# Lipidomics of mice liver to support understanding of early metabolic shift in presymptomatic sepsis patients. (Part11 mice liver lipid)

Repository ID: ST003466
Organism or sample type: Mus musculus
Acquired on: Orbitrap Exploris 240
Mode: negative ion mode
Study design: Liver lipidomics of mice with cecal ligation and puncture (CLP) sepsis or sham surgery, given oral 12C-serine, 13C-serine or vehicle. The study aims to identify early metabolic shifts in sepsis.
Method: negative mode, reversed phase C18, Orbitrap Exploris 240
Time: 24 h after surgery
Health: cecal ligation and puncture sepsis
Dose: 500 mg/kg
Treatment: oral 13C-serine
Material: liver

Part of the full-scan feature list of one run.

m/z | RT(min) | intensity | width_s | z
799.140 | 5.34 | 4.0e5 | 28 | 1
834.508 | 5.34 | 1.8e5 | 7 | 1
916.531 | 5.34 | 1.5e5 | 10 | -
890.451 | 5.34 | 1.5e5 | 4 | -
729.178 | 5.36 | 4.0e5 | 8 | 1
898.559 | 5.37 | 5.9e5 | 7 | 1
939.161 | 5.39 | 2.1e5 | 5 | 1
1009.128 | 5.40 | 1.1e6 | 7 | 1
803.105 | 5.40 | 9.6e5 | 6 | -
931.130 | 5.40 | 9.2e5 | 5 | 1
1007.148 | 5.40 | 8.6e5 | 7 | 1
929.132 | 5.40 | 8.3e5 | 5 | 1
804.106 | 5.40 | 8.2e5 | 5 | -
956.151 | 5.40 | 7.4e5 | 6 | 1
805.104 | 5.40 | 7.0e5 | 5 | 1
785.180 | 5.40 | 6.7e5 | 6 | 1
297.047 | 5.40 | 3.4e5 | 6 | 1
863.157 | 5.40 | 2.8e5 | 7 | 1
877.152 | 5.40 | 2.3e5 | 7 | 1
827.227 | 5.40 | 2.2e5 | 7 | 1
952.138 | 5.40 | 1.9e5 | 6 | -
1419.377 | 5.40 | 1.7e5 | 5 | 1
881.163 | 5.40 | 1.4e5 | 7 | 1
371.066 | 5.40 | 1.3e5 | 9 | 1
760.492 | 5.41 | 2.9e5 | 7 | 1
1440.301 | 5.41 | 1.7e5 | 4 | 1
857.181 | 5.41 | 1.5e5 | 6 | -
741.212 | 5.41 | 1.5e5 | 5 | -
829.185 | 5.41 | 1.3e5 | 5 | 1
834.097 | 5.42 | 7.3e5 | 6 | 1
814.041 | 5.42 | 6.2e5 | 6 | 1
812.042 | 5.42 | 4.6e5 | 6 | 1
842.127 | 5.42 | 3.2e5 | 5 | 1
1028.050 | 5.42 | 2.8e5 | 7 | 1
235.926 | 5.42 | 2.0e5 | 3 | -
1020.018 | 5.42 | 1.9e5 | 7 | 1
884.051 | 5.42 | 1.8e5 | 14 | 1
872.051 | 5.42 | 1.7e5 | 7 | 1
1018.020 | 5.42 | 1.6e5 | 5 | 1
846.151 | 5.42 | 1.4e5 | 5 | -
845.077 | 5.42 | 1.3e5 | 5 | -
793.169 | 5.42 | 1.3e5 | 7 | -
1038.078 | 5.42 | 1.2e5 | 5 | 1
826.148 | 5.42 | 1.2e5 | 5 | 1
1069.105 | 5.50 | 1.4e5 | 4 | 1
925.505 | 5.51 | 7.9e5 | 5 | 1
1055.463 | 5.51 | 2.9e5 | 5 | 1
810.132 | 5.51 | 2.2e5 | 6 | -
789.144 | 5.52 | 8.9e5 | 5 | 1
987.475 | 5.52 | 4.0e5 | 6 | 1
835.033 | 5.52 | 3.7e5 | 6 | 1
834.036 | 5.52 | 3.7e5 | 5 | -
909.090 | 5.52 | 3.3e5 | 6 | 1
671.099 | 5.52 | 1.7e5 | 6 | -
973.488 | 5.52 | 1.5e5 | 7 | 1
734.477 | 5.52 | 1.3e5 | 5 | -
1123.447 | 5.52 | 1.3e5 | 7 | 1
888.061 | 5.53 | 7.2e5 | 6 | 1
831.112 | 5.53 | 5.6e5 | 5 | 1
815.139 | 5.53 | 3.3e5 | 5 | 1
993.492 | 5.53 | 3.2e5 | 5 | 1
811.128 | 5.53 | 2.8e5 | 5 | 1
928.014 | 5.53 | 2.3e5 | 6 | 1
903.115 | 5.53 | 1.9e5 | 6 | 1
895.083 | 5.53 | 1.8e5 | 3 | 1
894.084 | 5.53 | 1.7e5 | 7 | -
744.172 | 5.53 | 1.6e5 | 4 | -
915.476 | 5.53 | 1.5e5 | 6 | 1
1489.280 | 5.53 | 1.4e5 | 3 | 1
876.037 | 5.53 | 1.4e5 | 7 | 1
870.001 | 5.54 | 1.0e6 | 5 | 1
833.035 | 5.54 | 4.1e5 | 6 | -
802.122 | 5.54 | 3.1e5 | 6 | -
798.528 | 5.54 | 2.2e5 | 8 | 1
893.086 | 5.54 | 1.6e5 | 6 | -
201.071 | 5.54 | 1.5e5 | 5 | -
902.113 | 5.54 | 1.4e5 | 6 | -
901.036 | 5.54 | 1.3e5 | 5 | 1
868.003 | 5.55 | 7.1e5 | 6 | 1
955.486 | 5.55 | 1.6e5 | 6 | -
653.088 | 5.55 | 1.4e5 | 6 | -
736.492 | 5.60 | 5.2e5 | 7 | 1
1018.019 | 5.61 | 1.3e5 | 6 | 1
885.196 | 5.62 | 1.7e5 | 5 | 1
1020.018 | 5.62 | 1.7e5 | 8 | -
1028.049 | 5.63 | 4.3e5 | 7 | 1
221.842 | 5.63 | 2.4e5 | 70 | -
254.957 | 5.63 | 1.5e5 | 24 | -
1022.016 | 5.63 | 1.3e5 | 5 | -
983.051 | 5.64 | 1.8e5 | 6 | 1
755.133 | 5.64 | 1.8e5 | 5 | 1
850.557 | 5.64 | 1.7e5 | 17 | -
956.153 | 5.65 | 9.6e5 | 6 | 1
1038.078 | 5.65 | 3.5e5 | 5 | 1
1140.493 | 5.65 | 1.7e5 | 7 | 1
306.937 | 5.65 | 1.4e5 | 31 | -
942.547 | 5.66 | 1.1e6 | 7 | 1
929.132 | 5.66 | 9.1e5 | 7 | 1
221.025 | 5.66 | 6.5e5 | 37 | 1
1004.519 | 5.66 | 5.4e5 | 6 | 1
849.111 | 5.66 | 4.0e5 | 5 | 1
346.018 | 5.66 | 3.6e5 | 16 | 1
864.531 | 5.66 | 3.4e5 | 7 | 1
1055.129 | 5.66 | 3.2e5 | 6 | 1
1072.506 | 5.66 | 3.2e5 | 7 | 1
1010.534 | 5.66 | 2.9e5 | 7 | 1
228.960 | 5.66 | 2.2e5 | 21 | -
821.114 | 5.66 | 1.6e5 | 6 | 1
271.007 | 5.66 | 1.6e5 | 30 | -
932.518 | 5.66 | 1.6e5 | 7 | 1
818.554 | 5.66 | 1.4e5 | 7 | 1
891.549 | 5.66 | 1.3e5 | 7 | -
1000.507 | 5.66 | 1.3e5 | 7 | -
1134.474 | 5.66 | 1.2e5 | 6 | 1
1059.114 | 5.66 | 1.2e5 | 5 | 1
966.158 | 5.67 | 1.6e5 | 5 | 1
965.158 | 5.67 | 1.6e5 | 5 | -
343.995 | 5.67 | 1.3e5 | 14 | -
951.521 | 5.68 | 6.1e5 | 7 | 1
1081.477 | 5.68 | 1.9e5 | 7 | 1
797.164 | 5.68 | 1.3e5 | 7 | -
493.242 | 5.70 | 8.5e5 | 13 | -
299.002 | 5.70 | 6.1e5 | 18 | 1
1013.491 | 5.70 | 3.0e5 | 6 | 1
954.132 | 5.70 | 3.0e5 | 18 | 1
207.976 | 5.70 | 1.9e5 | 14 | -
1019.508 | 5.70 | 1.8e5 | 7 | -
890.449 | 5.70 | 1.3e5 | 7 | -
833.518 | 5.71 | 9.9e5 | 6 | 1
782.497 | 5.71 | 6.8e5 | 6 | 1
341.049 | 5.71 | 4.4e5 | 46 | 1
785.507 | 5.71 | 3.0e5 | 5 | 1
789.144 | 5.72 | 1.0e6 | 5 | 1
857.131 | 5.72 | 9.8e5 | 5 | 1
824.544 | 5.72 | 9.2e5 | 7 | 1
859.105 | 5.72 | 8.6e5 | 6 | -
779.116 | 5.72 | 5.7e5 | 5 | 1
806.137 | 5.72 | 2.2e5 | 3 | 1
879.097 | 5.72 | 1.7e5 | 5 | 1
828.479 | 5.72 | 1.6e5 | 7 | 1
861.105 | 5.73 | 5.8e5 | 5 | 1
810.507 | 5.73 | 3.5e5 | 7 | 1
802.121 | 5.73 | 2.6e5 | 6 | -
848.040 | 5.74 | 2.9e5 | 6 | 1
838.011 | 5.74 | 2.9e5 | 7 | 1
853.135 | 5.74 | 2.8e5 | 6 | 1
801.119 | 5.74 | 2.7e5 | 6 | -
727.107 | 5.74 | 2.5e5 | 7 | -
878.033 | 5.74 | 1.8e5 | 6 | -
919.074 | 5.74 | 1.6e5 | 7 | 1
729.108 | 5.74 | 1.5e5 | 5 | 1
863.162 | 5.75 | 9.6e5 | 6 | 1
774.529 | 5.75 | 6.9e5 | 7 | 1
817.158 | 5.75 | 6.0e5 | 6 | -
818.158 | 5.75 | 5.1e5 | 6 | 1
979.130 | 5.75 | 4.9e5 | 5 | 1
746.119 | 5.75 | 3.3e5 | 4 | -
655.066 | 5.75 | 2.6e5 | 6 | 1
728.108 | 5.75 | 2.0e5 | 6 | -
880.152 | 5.75 | 1.9e5 | 6 | 1
204.974 | 5.75 | 1.8e5 | 43 | -
951.136 | 5.75 | 1.8e5 | 5 | -
748.116 | 5.75 | 1.6e5 | 5 | 1
952.051 | 5.75 | 1.4e5 | 5 | 1
848.544 | 5.78 | 6.5e5 | 7 | 1
1038.079 | 5.79 | 2.8e5 | 7 | 1
983.126 | 5.81 | 1.8e5 | 10 | 1
965.158 | 5.81 | 1.5e5 | 7 | 1
755.114 | 5.81 | 1.2e5 | 4 | 1
929.132 | 5.82 | 1.2e6 | 7 | 1
956.151 | 5.82 | 9.6e5 | 7 | 1
1028.050 | 5.82 | 8.3e5 | 7 | 1
1020.018 | 5.82 | 5.3e5 | 6 | 1
1018.020 | 5.82 | 4.1e5 | 7 | 1
935.125 | 5.82 | 3.9e5 | 7 | 1
849.112 | 5.82 | 3.9e5 | 6 | 1
1032.047 | 5.82 | 3.8e5 | 6 | 1
952.138 | 5.82 | 3.7e5 | 7 | -
983.051 | 5.82 | 2.8e5 | 5 | 1
1055.131 | 5.82 | 2.1e5 | 7 | 1
877.152 | 5.82 | 2.1e5 | 10 | 1
1059.109 | 5.82 | 1.4e5 | 6 | 1
736.492 | 5.83 | 1.8e5 | 7 | 1
808.512 | 5.83 | 1.3e5 | 10 | 1
733.550 | 5.84 | 2.2e5 | 8 | 1
1031.048 | 5.85 | 5.8e5 | 7 | -
778.044 | 5.85 | 4.9e5 | 5 | 1
1040.077 | 5.85 | 2.2e5 | 7 | -
770.013 | 5.85 | 2.0e5 | 4 | 1
207.837 | 5.85 | 1.7e5 | 14 | -
788.073 | 5.86 | 3.1e5 | 5 | 1
741.154 | 5.87 | 2.3e5 | 6 | 1
819.129 | 5.87 | 1.2e5 | 7 | 1
205.840 | 5.88 | 1.7e5 | 41 | -
927.523 | 5.89 | 1.5e5 | 6 | 1
939.161 | 5.91 | 5.5e5 | 7 | 1
836.545 | 5.91 | 4.9e5 | 7 | 1
905.114 | 5.94 | 4.1e5 | 7 | 1
671.099 | 5.94 | 3.4e5 | 8 | 1
894.083 | 5.94 | 1.3e5 | 9 | -
831.113 | 5.95 | 9.1e5 | 6 | 1
888.062 | 5.95 | 5.9e5 | 6 | 1
802.122 | 5.95 | 5.9e5 | 7 | -
910.090 | 5.95 | 3.7e5 | 7 | 1
903.117 | 5.95 | 2.9e5 | 7 | 1
893.007 | 5.95 | 1.7e5 | 5 | 1
812.124 | 5.95 | 1.6e5 | 5 | 1
927.092 | 5.95 | 1.6e5 | 6 | 1
826.060 | 5.95 | 1.5e5 | 5 | -
827.060 | 5.95 | 1.5e5 | 6 | 1
891.009 | 5.95 | 1.3e5 | 5 | -
895.084 | 5.95 | 1.3e5 | 7 | -
576.863 | 5.95 | 1.3e5 | 20 | -
1487.286 | 5.96 | 4.7e5 | 5 | 1
815.140 | 5.96 | 3.8e5 | 7 | -
816.141 | 5.96 | 3.3e5 | 7 | -
833.035 | 5.96 | 2.5e5 | 6 | 1
999.491 | 5.96 | 1.2e5 | 9 | -
858.503 | 5.96 | 1.2e5 | 8 | -
868.531 | 5.97 | 6.2e5 | 14 | -
930.502 | 5.97 | 3.3e5 | 11 | -
828.154 | 5.97 | 2.2e5 | 7 | 1
928.013 | 5.97 | 1.5e5 | 7 | 1
653.087 | 5.97 | 1.3e5 | 8 | -
909.089 | 5.98 | 5.0e5 | 7 | -
811.127 | 5.98 | 2.1e5 | 7 | -
791.518 | 5.98 | 1.3e5 | 8 | -
1070.100 | 6.01 | 1.6e5 | 5 | 1
607.328 | 6.01 | 1.5e5 | 6 | -
953.122 | 6.02 | 8.8e5 | 5 | 1
494.244 | 6.02 | 2.6e5 | 6 | -
884.476 | 6.02 | 1.6e5 | 3 | -
1067.115 | 6.02 | 1.4e5 | 4 | -
854.042 | 6.03 | 3.4e5 | 3 | 1
252.996 | 6.03 | 2.4e5 | 6 | -
844.466 | 6.03 | 1.9e5 | 5 | -
923.485 | 6.03 | 1.8e5 | 5 | -
231.932 | 6.03 | 1.6e5 | 3 | -
491.359 | 6.03 | 1.3e5 | 9 | -
817.151 | 6.05 | 6.1e5 | 5 | 1
864.069 | 6.05 | 4.1e5 | 4 | 1
986.534 | 6.05 | 2.7e5 | 5 | -
854.495 | 6.06 | 1.1e6 | 8 | 1
916.466 | 6.06 | 6.5e5 | 7 | 1
980.517 | 6.06 | 5.0e5 | 9 | -
840.531 | 6.06 | 4.9e5 | 6 | 1
984.453 | 6.06 | 3.7e5 | 6 | 1
773.202 | 6.06 | 2.8e5 | 5 | 1
900.575 | 6.06 | 2.2e5 | 4 | 1
768.188 | 6.06 | 2.0e5 | 4 | -
1052.439 | 6.06 | 1.7e5 | 5 | -
918.547 | 6.07 | 9.0e5 | 7 | 1
684.172 | 6.07 | 5.8e5 | 6 | -
723.145 | 6.07 | 5.5e5 | 5 | 1
922.482 | 6.07 | 4.2e5 | 5 | -
639.127 | 6.07 | 2.9e5 | 4 | 1
802.550 | 6.08 | 9.0e5 | 14 | 1
731.261 | 6.08 | 2.4e5 | 3 | -
683.172 | 6.09 | 7.6e5 | 6 | -
567.088 | 6.09 | 6.0e5 | 4 | -
1026.114 | 6.09 | 4.5e5 | 3 | -
800.591 | 6.09 | 1.8e5 | 5 | -
596.121 | 6.10 | 5.7e5 | 4 | -
685.171 | 6.10 | 4.6e5 | 5 | -
869.535 | 6.10 | 3.0e5 | 13 | -
998.489 | 6.10 | 2.6e5 | 5 | -
998.160 | 6.11 | 1.1e6 | 10 | 1
921.181 | 6.11 | 6.6e5 | 12 | -
990.208 | 6.11 | 6.2e5 | 6 | -
912.194 | 6.11 | 5.0e5 | 8 | -
922.106 | 6.11 | 3.2e5 | 8 | -
736.493 | 6.12 | 1.0e6 | 7 | 1
201.071 | 6.12 | 7.5e5 | 7 | -
962.071 | 6.12 | 2.6e5 | 5 | -
862.558 | 6.12 | 2.6e5 | 11 | -
997.161 | 6.13 | 1.1e6 | 10 | -
878.328 | 6.13 | 8.9e5 | 5 | -
203.074 | 6.13 | 8.2e5 | 7 | -
907.209 | 6.13 | 6.2e5 | 7 | -
989.208 | 6.13 | 6.0e5 | 8 | -
991.198 | 6.13 | 5.5e5 | 6 | -
227.493 | 6.13 | 4.0e5 | 8 | -
243.053 | 6.13 | 3.8e5 | 4 | -
219.307 | 6.13 | 3.8e5 | 5 | -
932.133 | 6.13 | 3.4e5 | 10 | -
923.178 | 6.13 | 3.3e5 | 10 | -
502.859 | 6.13 | 2.6e5 | 10 | -
803.104 | 6.14 | 7.9e5 | 7 | -
913.191 | 6.14 | 5.1e5 | 8 | 1
921.103 | 6.14 | 4.8e5 | 6 | -
938.212 | 6.14 | 4.0e5 | 6 | -
325.184 | 6.14 | 3.0e5 | 8 | -
993.186 | 6.14 | 2.6e5 | 10 | -
219.557 | 6.14 | 2.5e5 | 5 | -
911.194 | 6.15 | 5.6e5 | 7 | -
869.129 | 6.15 | 3.3e5 | 5 | -
960.136 | 6.15 | 3.2e5 | 9 | 1
576.863 | 6.15 | 2.1e5 | 8 | -
760.492 | 6.16 | 8.4e5 | 7 | 1
745.502 | 6.16 | 5.6e5 | 8 | 1
1015.167 | 6.16 | 4.2e5 | 10 | -
874.181 | 6.16 | 4.2e5 | 6 | -
440.889 | 6.16 | 4.2e5 | 10 | -
902.215 | 6.17 | 6.7e5 | 7 | -
805.104 | 6.17 | 5.5e5 | 7 | -
922.178 | 6.17 | 5.5e5 | 6 | -
919.183 | 6.17 | 4.5e5 | 11 | -
992.191 | 6.17 | 4.0e5 | 12 | -
1018.086 | 6.17 | 3.8e5 | 6 | -
226.025 | 6.17 | 3.5e5 | 5 | -
508.876 | 6.17 | 2.8e5 | 10 | -
994.047 | 6.17 | 2.3e5 | 5 | -
876.575 | 6.19 | 5.0e5 | 8 | 1
310.931 | 6.19 | 2.9e5 | 5 | -
434.872 | 6.19 | 2.8e5 | 5 | -
288.937 | 6.20 | 4.0e5 | 10 | -
1016.087 | 6.21 | 2.8e5 | 5 | -
920.184 | 6.21 | 2.5e5 | 4 | -
979.133 | 6.21 | 2.3e5 | 5 | -
996.045 | 6.21 | 2.2e5 | 3 | -
864.163 | 6.21 | 2.1e5 | 5 | -
570.846 | 6.21 | 1.8e5 | 4 | -
810.035 | 6.25 | 7.6e5 | 5 | -
808.037 | 6.25 | 6.5e5 | 4 | 1
769.148 | 6.25 | 4.6e5 | 6 | -
773.068 | 6.25 | 4.2e5 | 8 | -
742.154 | 6.25 | 4.0e5 | 5 | -
771.516 | 6.25 | 3.0e5 | 8 | -
775.067 | 6.26 | 4.5e5 | 7 | -
812.036 | 6.26 | 4.0e5 | 8 | -
299.002 | 6.26 | 2.7e5 | 3 | -
771.147 | 6.27 | 7.1e5 | 7 | -
773.144 | 6.27 | 6.0e5 | 6 | 1
772.147 | 6.27 | 5.8e5 | 4 | -
730.244 | 6.27 | 5.3e5 | 6 | -
813.192 | 6.27 | 3.2e5 | 7 | -
843.149 | 6.27 | 2.5e5 | 7 | -
773.203 | 6.27 | 2.3e5 | 7 | -
201.071 | 6.28 | 7.1e5 | 7 | -
896.553 | 6.28 | 5.8e5 | 9 | -
878.522 | 6.28 | 5.6e5 | 9 | 1
817.534 | 6.28 | 5.3e5 | 8 | -
811.035 | 6.28 | 4.6e5 | 8 | -
884.518 | 6.28 | 4.5e5 | 9 | -
822.062 | 6.28 | 3.4e5 | 8 | 1
774.069 | 6.28 | 3.2e5 | 7 | -
389.076 | 6.28 | 2.8e5 | 5 | -
417.072 | 6.28 | 2.2e5 | 5 | -
640.129 | 6.29 | 8.6e5 | 6 | 1
203.082 | 6.29 | 6.6e5 | 7 | -
768.188 | 6.29 | 5.8e5 | 8 | 1
849.119 | 6.29 | 5.3e5 | 8 | 1
1086.476 | 6.29 | 3.8e5 | 8 | -
911.529 | 6.29 | 3.4e5 | 7 | -
941.542 | 6.29 | 3.2e5 | 6 | -
1368.352 | 6.31 | 1.0e6 | 6 | 1
1367.350 | 6.31 | 6.9e5 | 7 | -
910.520 | 6.31 | 3.5e5 | 7 | -
567.088 | 6.31 | 3.4e5 | 7 | -
227.492 | 6.31 | 2.4e5 | 5 | -
871.533 | 6.32 | 9.7e5 | 8 | 1
962.533 | 6.32 | 7.3e5 | 9 | 1
748.492 | 6.32 | 4.0e5 | 8 | -
1092.492 | 6.32 | 3.7e5 | 11 | 1
827.511 | 6.32 | 2.9e5 | 4 | -
1024.505 | 6.33 | 8.3e5 | 10 | -
805.102 | 6.33 | 6.8e5 | 5 | 1
804.103 | 6.33 | 5.9e5 | 6 | -
818.530 | 6.33 | 4.1e5 | 8 | 1
812.544 | 6.33 | 3.9e5 | 6 | -
770.189 | 6.33 | 3.0e5 | 7 | -
940.540 | 6.33 | 2.9e5 | 7 | -
978.508 | 6.33 | 2.8e5 | 5 | -
820.064 | 6.34 | 1.0e6 | 8 | 1
828.094 | 6.34 | 9.0e5 | 8 | 1
816.531 | 6.34 | 8.9e5 | 9 | -
803.101 | 6.34 | 6.1e5 | 7 | -
843.550 | 6.34 | 5.3e5 | 7 | -
865.162 | 6.34 | 3.0e5 | 5 | -
656.069 | 6.34 | 2.8e5 | 3 | -
1011.126 | 6.34 | 2.8e5 | 12 | 1
1031.530 | 6.34 | 1.7e5 | 5 | -
241.056 | 6.34 | 1.6e5 | 6 | -
933.125 | 6.35 | 1.0e6 | 11 | 1
962.078 | 6.35 | 3.7e5 | 7 | 1
930.132 | 6.35 | 2.8e5 | 4 | -
953.052 | 6.35 | 2.5e5 | 8 | -
952.051 | 6.35 | 2.5e5 | 7 | -
749.495 | 6.35 | 2.1e5 | 3 | -
1007.149 | 6.36 | 5.8e5 | 6 | 1
1025.508 | 6.36 | 5.2e5 | 9 | -
853.134 | 6.36 | 5.2e5 | 6 | 1
1154.462 | 6.36 | 2.3e5 | 5 | -
787.511 | 6.36 | 1.7e5 | 8 | -
891.159 | 6.36 | 1.4e5 | 3 | -
387.097 | 6.36 | 1.4e5 | 3 | -
931.146 | 6.37 | 5.0e5 | 8 | 1
877.128 | 6.37 | 3.8e5 | 10 | 1
346.018 | 6.37 | 3.2e5 | 10 | -
967.172 | 6.37 | 2.7e5 | 8 | 1
